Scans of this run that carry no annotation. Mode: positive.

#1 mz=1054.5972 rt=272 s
136.072[182]  199.176[136]  211.139[78]  227.170[245]
231.165[67]  258.102[117]  292.122[251]  390.230[120]
407.256[73]  421.162[233]  441.297[201]  518.286[167]
534.244[124]  619.331[94]  647.325[460]  648.328[164]
730.936[85]  731.437[67]  843.443[100]  939.016[128]
939.518[133]  940.020[73]  941.015[72]  956.524[123]
995.557[103]  996.058[104]  996.560[66]  1054.598[999]

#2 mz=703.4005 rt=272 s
70.064[163]  86.095[630]  118.084[124]  136.072[999]
169.130[254]  181.093[322]  183.145[271]  197.124[201]
199.176[829]  200.179[115]  211.139[187]  227.170[857]
228.173[124]  231.165[809]  258.103[345]  292.123[813]
293.125[129]  390.230[241]  405.206[166]  407.256[145]
421.163[526]  422.165[118]  518.287[249]  534.244[203]
619.331[125]  647.325[544]  648.329[229]  683.383[146]

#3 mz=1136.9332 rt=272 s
130.047[25]  147.073[70]  197.124[27]  217.128[24]
245.123[37]  260.155[82]  296.191[37]  342.173[85]
409.234[24]  427.260[35]  455.254[123]  456.259[36]
504.270[58]  537.292[24]  601.321[999]  602.324[338]
603.325[69]  638.336[73]  639.337[24]  700.386[65]
701.389[26]  834.450[27]  887.947[63]  888.448[60]
888.949[37]  933.518[43]  1032.585[107]  1033.589[58]

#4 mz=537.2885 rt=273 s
70.065[47]  72.080[50]  84.042[77]  86.095[325]
119.046[64]  129.100[56]  136.072[999]  137.076[125]
169.129[129]  181.093[261]  182.094[54]  197.122[59]
199.176[362]  227.170[210]  230.109[47]  241.076[46]
249.155[90]  258.105[72]  292.124[152]  293.127[48]
358.180[53]  457.718[50]  460.223[50]  507.254[60]
514.263[99]  516.262[49]  522.776[53]  523.279[46]

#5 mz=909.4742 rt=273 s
120.078[124]  136.072[161]  197.122[86]  217.128[134]
226.113[77]  235.139[121]  245.108[999]  246.112[109]
259.123[105]  263.133[109]  296.191[102]  340.154[117]
342.174[180]  409.235[74]  427.261[80]  428.201[107]
455.253[165]  457.254[71]  472.282[103]  486.261[75]
537.292[77]  583.310[445]  584.314[184]  638.334[157]
827.411[176]  828.413[96]  888.450[80]  909.476[89]

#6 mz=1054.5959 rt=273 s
136.072[187]  199.176[142]  211.139[83]  227.170[255]
231.165[67]  258.102[123]  292.122[258]  390.229[123]
405.204[69]  407.256[72]  421.162[245]  441.297[205]
518.285[170]  534.244[132]  619.331[99]  647.324[473]
648.328[165]  730.935[86]  731.436[65]  843.441[96]
939.015[130]  939.516[133]  940.019[72]  941.013[71]
956.523[127]  995.556[100]  996.057[104]  1054.596[999]

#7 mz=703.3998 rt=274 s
70.065[136]  86.095[703]  118.084[125]  136.072[999]
169.129[253]  181.093[335]  183.144[270]  197.124[202]
199.176[840]  211.139[202]  227.170[889]  228.173[116]
230.108[125]  231.165[881]  258.102[334]  292.122[870]
293.125[125]  390.230[241]  405.205[185]  407.255[162]
421.162[548]  422.164[134]  518.287[254]  534.243[219]
647.325[567]  648.327[215]  654.356[119]  683.383[153]

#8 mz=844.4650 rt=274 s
183.145[341]  187.140[929]  188.143[103]  211.139[391]
212.142[58]  215.134[454]  217.077[57]  245.180[116]
316.179[93]  342.231[999]  343.234[197]  413.193[57]
431.204[163]  461.275[54]  494.224[59]  502.275[57]
512.257[58]  530.269[74]  552.363[103]  607.306[77]
673.853[61]  722.380[72]  722.880[57]  778.920[68]
779.422[62]  809.360[63]  835.959[60]  844.465[214]

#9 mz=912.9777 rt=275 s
120.077[106]  136.073[100]  162.072[79]  169.129[65]
197.124[89]  216.092[85]  217.129[124]  226.113[65]
235.138[105]  245.122[120]  259.123[999]  260.126[136]
263.132[73]  296.190[90]  308.191[80]  340.154[79]
342.173[145]  409.235[67]  428.205[128]  455.254[166]
472.282[81]  537.290[72]  555.318[64]  583.310[386]
584.314[134]  638.335[134]  841.426[161]  842.429[68]

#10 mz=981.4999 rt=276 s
120.078[590]  129.099[271]  216.094[161]  216.130[186]
226.113[360]  245.122[166]  278.143[221]  295.133[170]
296.155[282]  313.145[174]  323.163[637]  367.227[171]
392.183[691]  395.219[343]  410.193[495]  428.205[421]
442.220[177]  491.248[328]  509.260[172]  526.258[296]
527.269[391]  543.302[165]  593.292[296]  640.351[999]
641.356[327]  673.324[255]  706.371[392]  870.777[170]

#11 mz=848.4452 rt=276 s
86.094[224]  110.068[213]  120.078[366]  129.098[257]
136.072[341]  169.130[320]  183.145[600]  187.139[999]
197.124[208]  211.139[532]  215.134[423]  216.093[206]
226.114[253]  227.097[287]  231.165[196]  296.188[242]
326.163[268]  338.129[195]  342.173[211]  342.231[631]
343.234[220]  409.198[250]  437.193[295]  453.235[277]
455.254[190]  475.212[228]  489.226[218]  583.311[471]

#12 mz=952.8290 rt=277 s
86.094[217]  120.077[465]  129.099[265]  197.124[232]
199.102[245]  216.093[502]  226.113[387]  227.097[739]
249.121[290]  296.153[230]  303.123[257]  315.158[265]
326.163[519]  340.157[290]  342.173[271]  395.219[268]
453.234[465]  455.253[406]  475.211[999]  476.213[246]
583.309[985]  584.314[368]  635.840[271]  636.339[232]
638.335[410]  750.362[226]  767.385[821]  768.388[309]

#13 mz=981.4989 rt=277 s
120.078[525]  129.099[326]  136.072[260]  216.093[228]
217.128[360]  226.113[418]  227.099[243]  235.137[304]
245.123[288]  263.133[187]  278.143[253]  296.155[204]
313.145[190]  323.163[604]  326.163[274]  392.183[730]
395.219[408]  410.193[529]  428.204[267]  491.248[403]
526.256[399]  527.267[368]  583.309[286]  593.289[311]
640.350[999]  641.353[333]  673.323[280]  706.371[406]

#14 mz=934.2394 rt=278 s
70.065[149]  110.069[149]  120.077[440]  136.072[191]
169.129[219]  197.124[223]  199.103[270]  216.092[211]
217.129[219]  226.113[275]  227.098[384]  235.136[178]
245.120[208]  323.165[232]  326.163[246]  331.152[189]
342.174[193]  344.173[999]  345.176[215]  428.204[556]
442.220[191]  455.250[314]  526.252[158]  583.309[511]
584.315[172]  638.335[176]  742.353[191]  926.477[232]

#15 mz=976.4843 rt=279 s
136.072[767]  217.129[824]  226.113[292]  227.097[235]
235.138[999]  245.122[529]  263.133[598]  326.164[221]
340.153[509]  360.183[256]  453.235[245]  475.211[433]
578.284[199]  638.336[180]  640.351[193]  700.341[338]
700.841[256]  709.684[344]  710.017[407]  710.352[283]
756.884[260]  757.386[232]  757.885[177]  816.416[179]
888.447[229]  910.705[200]  910.955[272]  911.204[261]

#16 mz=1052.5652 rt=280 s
120.078[124]  183.144[171]  197.124[95]  211.139[253]
216.093[601]  284.154[113]  285.112[410]  302.165[134]
303.123[501]  326.163[152]  342.230[980]  343.233[210]
398.194[318]  399.194[90]  416.204[147]  475.211[154]
481.229[136]  499.239[271]  517.249[256]  552.362[208]
583.310[125]  594.310[114]  612.320[232]  630.330[125]
802.500[93]  922.440[93]  1043.554[117]  1052.564[999]

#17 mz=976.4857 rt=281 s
120.078[188]  136.072[750]  217.129[818]  226.114[342]
227.097[250]  235.138[999]  245.122[619]  263.132[526]
326.164[180]  340.153[465]  360.183[201]  453.235[241]
475.212[343]  578.285[171]  638.333[173]  640.350[216]
700.341[262]  700.843[276]  709.683[342]  710.018[429]
710.352[256]  756.882[266]  757.385[282]  816.416[203]
860.762[176]  910.702[250]  910.955[242]  911.205[208]

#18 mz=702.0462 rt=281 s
70.064[155]  86.095[274]  105.063[239]  110.069[241]
129.100[170]  132.099[175]  173.124[218]  181.055[171]
183.144[712]  187.138[222]  188.098[140]  199.066[123]
201.119[157]  211.138[569]  215.133[222]  216.092[999]
217.076[117]  245.180[252]  284.152[262]  285.113[432]
286.099[130]  302.164[199]  303.121[529]  342.230[599]
343.233[149]  398.196[230]  461.279[130]  499.238[145]

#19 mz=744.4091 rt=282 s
70.064[119]  86.095[143]  110.068[134]  146.113[532]
183.145[845]  189.082[157]  211.139[732]  212.141[109]
217.076[421]  251.144[143]  259.196[308]  316.143[156]
356.246[999]  357.247[196]  405.183[94]  445.183[107]
461.278[102]  461.723[196]  510.249[165]  559.221[138]
566.792[148]  567.291[114]  607.306[102]  615.313[350]
615.819[214]  616.316[92]  671.857[119]  672.304[180]

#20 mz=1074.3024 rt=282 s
120.078[91]  169.129[95]  195.108[59]  197.124[122]
226.113[75]  227.097[152]  230.108[55]  245.123[55]
296.188[54]  323.163[118]  326.164[276]  327.166[59]
331.153[211]  395.220[67]  428.204[999]  429.206[228]
430.215[74]  455.254[75]  475.211[244]  476.212[60]
526.257[73]  529.285[56]  575.269[70]  583.311[254]
584.313[82]  638.337[96]  1057.516[112]  1058.517[61]

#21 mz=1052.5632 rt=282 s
120.078[829]  169.129[463]  187.140[377]  197.124[489]
211.138[392]  216.093[693]  217.128[407]  226.113[543]
227.097[423]  285.112[404]  296.153[385]  303.123[433]
323.164[531]  326.164[999]  342.232[839]  392.183[461]
395.217[504]  475.210[574]  491.245[346]  499.239[350]
526.255[436]  583.308[412]  640.350[536]  673.319[362]
875.712[544]  875.965[520]  876.215[418]  1052.564[711]

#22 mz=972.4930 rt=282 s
120.077[366]  129.099[278]  136.073[818]  197.124[317]
217.128[857]  226.113[397]  227.097[422]  235.138[999]
245.122[537]  263.133[517]  296.190[260]  326.164[426]
340.154[468]  342.174[240]  360.183[241]  395.220[230]
428.204[536]  442.220[440]  475.211[657]  540.252[251]
583.309[322]  638.335[277]  700.341[356]  709.682[228]
710.019[398]  756.885[239]  887.945[281]  888.451[237]

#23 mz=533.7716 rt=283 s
70.064[58]  120.078[999]  121.081[75]  141.099[60]
169.093[142]  180.098[580]  181.100[76]  199.102[155]
217.128[318]  218.131[46]  219.144[291]  220.147[38]
227.098[424]  228.100[57]  245.123[285]  246.127[53]
247.138[203]  248.141[39]  279.163[54]  288.163[41]
298.167[43]  300.162[35]  316.159[94]  318.173[76]
326.164[140]  374.162[79]  415.226[53]  471.214[110]

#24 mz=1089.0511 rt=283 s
120.078[177]  159.109[85]  187.103[89]  187.140[211]
212.134[77]  215.134[108]  226.113[102]  295.134[95]
296.153[90]  323.164[370]  392.184[520]  393.185[99]
395.220[159]  410.194[356]  428.204[94]  463.254[73]
491.250[326]  492.251[99]  509.260[118]  526.259[163]
543.301[133]  640.351[999]  641.354[350]  642.356[74]
673.322[137]  787.416[87]  1014.179[75]  1014.513[83]

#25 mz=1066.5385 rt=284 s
120.078[82]  217.128[125]  227.097[247]  245.122[154]
247.138[78]  279.164[127]  316.158[97]  318.174[95]
326.164[483]  327.166[78]  415.225[82]  428.204[212]
471.213[217]  505.254[999]  506.257[272]  534.295[82]
562.289[156]  570.279[250]  571.281[78]  749.369[862]
750.373[379]  751.375[91]  788.379[98]  820.404[240]
821.408[108]  887.445[193]  888.447[96]  1066.536[701]

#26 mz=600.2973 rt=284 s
70.065[111]  72.080[106]  120.078[999]  121.080[134]
141.098[80]  166.082[291]  169.093[87]  199.103[315]
217.130[285]  227.097[663]  228.102[121]  245.122[388]
246.128[95]  265.149[132]  267.143[604]  268.152[98]
295.136[570]  296.141[178]  316.158[111]  318.172[76]
326.161[221]  374.163[99]  392.188[105]  394.202[234]
465.238[127]  471.210[209]  472.216[98]  491.241[155]

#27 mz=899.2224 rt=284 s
86.095[86]  120.078[141]  169.130[98]  183.146[98]
187.139[91]  197.124[120]  211.139[95]  215.134[96]
217.129[119]  226.112[125]  245.108[999]  246.110[137]
263.133[78]  337.215[77]  340.153[215]  342.173[143]
342.231[210]  365.208[103]  453.234[125]  455.253[159]
472.281[90]  583.310[381]  584.314[145]  609.325[92]
638.336[158]  827.410[239]  828.413[118]  871.451[87]

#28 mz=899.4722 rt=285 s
86.094[87]  120.077[137]  129.100[86]  169.129[88]
183.145[102]  187.139[121]  197.124[156]  211.139[135]
215.134[111]  217.128[114]  226.113[142]  245.108[999]
246.111[115]  310.206[72]  337.216[80]  340.154[193]
342.173[133]  342.231[246]  365.209[102]  453.234[101]
455.254[174]  472.279[88]  583.310[347]  584.312[128]
609.325[85]  638.336[126]  827.410[212]  828.414[87]

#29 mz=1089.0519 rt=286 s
120.078[337]  187.139[238]  212.134[184]  219.128[218]
226.114[162]  278.143[145]  295.133[175]  296.153[154]
323.164[592]  382.200[149]  392.184[950]  393.187[246]
395.220[249]  410.194[658]  411.197[159]  481.266[183]
491.250[636]  492.253[180]  509.260[293]  526.258[288]
527.266[233]  622.340[156]  640.351[999]  641.354[360]
673.322[254]  840.462[317]  841.464[163]  943.138[155]

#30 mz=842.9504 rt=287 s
120.077[184]  130.046[305]  136.072[124]  147.073[576]
169.129[113]  197.124[188]  217.127[208]  226.114[198]
235.139[143]  245.123[274]  260.154[310]  263.132[147]
296.191[176]  308.189[131]  337.214[178]  340.153[349]
342.173[387]  365.209[304]  409.234[135]  427.261[164]
453.234[210]  455.254[335]  504.271[111]  537.292[118]
601.321[999]  602.322[329]  609.324[167]  638.335[216]

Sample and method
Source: Mus musculus
Mass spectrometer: impact
Preparation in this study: C18 reversed-phase UHPLC, Bruker Maxis Impact QTOF, positive polarity data-dependent MS/MS; 5 µL injection; samples in 96-well plates.
Study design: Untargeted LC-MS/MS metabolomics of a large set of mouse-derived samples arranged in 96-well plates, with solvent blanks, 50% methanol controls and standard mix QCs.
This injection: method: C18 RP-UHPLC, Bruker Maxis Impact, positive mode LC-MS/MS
